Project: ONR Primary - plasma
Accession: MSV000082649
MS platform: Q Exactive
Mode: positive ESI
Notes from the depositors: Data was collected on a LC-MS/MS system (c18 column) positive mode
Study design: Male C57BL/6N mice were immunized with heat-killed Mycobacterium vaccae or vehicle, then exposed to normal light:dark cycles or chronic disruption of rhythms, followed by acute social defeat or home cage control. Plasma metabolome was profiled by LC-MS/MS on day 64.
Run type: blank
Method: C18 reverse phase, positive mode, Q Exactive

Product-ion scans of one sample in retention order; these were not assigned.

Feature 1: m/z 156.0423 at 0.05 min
Peak m/z:
72.9375,74.0968,74.9028,86.9081,90.9477,101.9412,113.9639,114.9648,115.9641,131.9742,132.9585,142.9674,150.9680,156.0424
I:
0.20,0.17,0.04,0.04,0.09,0.04,0.25,0.04,0.07,0.08,0.08,0.07,0.04,1.00

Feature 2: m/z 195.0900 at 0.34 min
Peak m/z:
61.9406,84.9600,86.9743,88.0528,92.9528,131.0018,135.0448,138.0668,149.0118,151.0974,195.0879
I:
0.04,0.08,0.04,0.04,0.04,0.03,0.05,0.27,0.07,0.04,1.00

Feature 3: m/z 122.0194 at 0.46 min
Peak m/z:
55.9348,62.0923,62.9294,67.9660,72.9375,78.9970,80.0339,90.9480,97.0078,99.0033,104.0087,108.9589,113.9638,116.9664,122.0193
I:
0.02,0.01,0.07,0.01,0.24,0.05,0.01,0.10,0.25,0.01,0.02,0.02,0.03,0.06,1.00

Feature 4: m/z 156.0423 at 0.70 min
Peak m/z:
72.9374,74.0967,90.9478,113.9640,115.9640,131.9742,156.0422
I:
0.12,0.13,0.06,0.28,0.11,0.12,1.00

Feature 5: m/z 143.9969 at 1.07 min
Peak m/z:
56.9655,63.0158,84.9598,97.9915,102.9703,116.0025,120.0237,120.9805,121.9663,121.9805,122.0193,131.8233,143.9971
I:
0.02,0.02,1.00,0.03,0.20,0.02,0.12,0.05,0.11,0.02,0.41,0.02,0.03

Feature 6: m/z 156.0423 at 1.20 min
Peak m/z:
65.9582,72.9376,74.0968,90.9479,93.8931,113.9638,115.9637,127.8512,130.0629,131.9743,156.0424
I:
0.04,0.10,0.12,0.06,0.05,0.23,0.09,0.05,0.09,0.11,1.00

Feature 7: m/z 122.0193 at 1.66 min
Peak m/z:
62.9295,72.9374,78.9973,80.9451,85.0200,90.9477,97.0077,99.0032,101.9997,104.0084,113.9636,116.9661,120.0231,122.0193
I:
0.06,0.18,0.02,0.03,0.01,0.09,0.25,0.06,0.01,0.02,0.02,0.12,0.01,1.00

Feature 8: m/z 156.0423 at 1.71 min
Peak m/z:
59.9959,68.0103,72.9375,74.0968,90.9476,103.0703,113.9640,156.0423
I:
0.04,0.04,0.20,0.09,0.07,0.05,0.19,1.00

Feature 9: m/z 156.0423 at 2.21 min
Peak m/z:
63.9418,72.9374,74.0967,90.9476,113.9637,114.9660,115.9641,130.0633,131.9744,131.9971,135.8337,156.0421
I:
0.05,0.43,0.23,0.12,0.37,0.05,0.10,0.07,0.19,0.05,0.05,1.00

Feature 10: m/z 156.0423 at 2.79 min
Peak m/z:
61.9428,72.9374,74.0969,90.9477,103.1179,113.9638,114.9652,115.9641,130.0629,131.9741,156.0423
I:
0.05,0.34,0.27,0.07,0.05,0.40,0.10,0.11,0.08,0.09,1.00

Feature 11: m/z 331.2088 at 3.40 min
Peak m/z:
69.0336,83.0496,111.0449,129.0547,203.1267,286.8814,331.2090
I:
0.10,0.05,0.05,0.04,0.04,0.03,1.00

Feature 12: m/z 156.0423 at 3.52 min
Peak m/z:
54.9111,72.9374,73.9378,74.0965,79.9864,113.9638,114.9659,115.9641,116.0022,129.8941,130.0627,131.9742,134.0129,156.0420
I:
0.05,0.40,0.05,0.30,0.04,0.40,0.08,0.11,0.07,0.05,0.07,0.20,0.06,1.00

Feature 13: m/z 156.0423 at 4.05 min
Peak m/z:
57.9787,71.0567,72.9376,74.0967,90.9479,91.9116,113.9638,114.9645,115.9641,116.0021,130.0627,131.9746,132.9761,134.0125,156.0423
I:
0.05,0.05,0.31,0.20,0.08,0.06,0.28,0.07,0.09,0.06,0.08,0.20,0.05,0.08,1.00

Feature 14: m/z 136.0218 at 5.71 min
Peak m/z:
109.0763,136.0217
I:
0.07,1.00

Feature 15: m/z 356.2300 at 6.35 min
Peak m/z:
90.9767,92.8585,211.8997,320.2564,321.2590
I:
0.13,0.05,0.06,1.00,0.11

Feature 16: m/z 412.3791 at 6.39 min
Peak m/z:
91.9093,91.9144,102.0913,133.0205,147.8384,176.9315,245.8133,255.2322,262.7434,272.2584,279.1984,312.2880,412.3781
I:
0.06,0.07,0.11,0.06,0.05,0.05,0.05,0.61,0.06,0.07,0.06,0.63,1.00

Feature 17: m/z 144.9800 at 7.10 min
Peak m/z:
62.9295,103.9556,121.9662,122.9698,144.9823
I:
0.20,0.13,1.00,0.01,0.03

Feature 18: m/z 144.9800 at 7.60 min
Peak m/z:
62.9294,103.9556,121.9661,144.9821
I:
0.19,0.14,1.00,0.04

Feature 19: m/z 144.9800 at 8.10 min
Peak m/z:
62.9295,103.9556,121.9662,144.9823
I:
0.19,0.14,1.00,0.03

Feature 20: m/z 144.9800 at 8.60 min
Peak m/z:
62.9295,103.9556,121.9662,122.9700,144.9823
I:
0.18,0.15,1.00,0.01,0.03

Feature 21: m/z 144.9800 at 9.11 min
Peak m/z:
62.9294,103.9555,121.9661,122.9698,144.9821
I:
0.19,0.14,1.00,0.01,0.03

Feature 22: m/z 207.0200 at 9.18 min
Peak m/z:
115.9642,133.9746,148.0875,156.9917,165.1135,165.9910,184.0026
I:
1.00,0.38,0.12,0.07,0.24,0.10,0.11

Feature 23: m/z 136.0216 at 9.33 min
Peak m/z:
95.0606,96.0681,109.0761,136.0216
I:
0.03,0.04,0.14,1.00

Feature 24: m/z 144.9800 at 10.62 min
Peak m/z:
62.9294,103.9556,120.9645,121.9662,144.9826
I:
0.15,0.15,0.04,1.00,0.04

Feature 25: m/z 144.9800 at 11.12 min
Peak m/z:
62.9295,103.9555,120.9649,121.9661,144.9823
I:
0.19,0.14,0.01,1.00,0.03

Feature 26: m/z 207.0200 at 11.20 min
Peak m/z:
115.9640,133.9748,140.9706,181.1780,184.0016
I:
1.00,0.40,0.05,0.06,0.12

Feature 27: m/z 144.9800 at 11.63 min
Peak m/z:
62.9295,103.9556,121.9662,144.9823
I:
0.19,0.12,1.00,0.03

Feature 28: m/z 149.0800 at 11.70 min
Peak m/z:
61.8891,68.0497,108.0451,108.0554,141.0656,146.9760,149.0824
I:
0.03,0.06,0.04,0.05,0.06,0.03,1.00

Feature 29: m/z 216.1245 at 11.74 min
Peak m/z:
124.9005,134.0709,147.8655,151.9389,175.0977,176.0813,214.0926,216.1263
I:
0.09,0.14,0.08,0.08,0.11,0.10,0.09,1.00

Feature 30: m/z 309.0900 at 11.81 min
Peak m/z:
90.9768,121.9660,138.9926,144.9822,186.9924,204.0195,210.0083,227.0354,228.0195,229.0143,251.0341,268.0616,269.0655,309.0879
I:
0.02,0.03,0.02,0.02,0.03,0.03,0.05,0.13,0.09,0.10,0.03,1.00,0.05,0.10

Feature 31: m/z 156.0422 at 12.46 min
Peak m/z:
72.9376,74.0968,90.9477,102.9482,113.9638,114.9654,115.9640,131.9746,132.9588,142.9667,150.9693,156.0423
I:
0.36,0.13,0.27,0.07,0.40,0.06,0.07,0.23,0.20,0.06,0.06,1.00
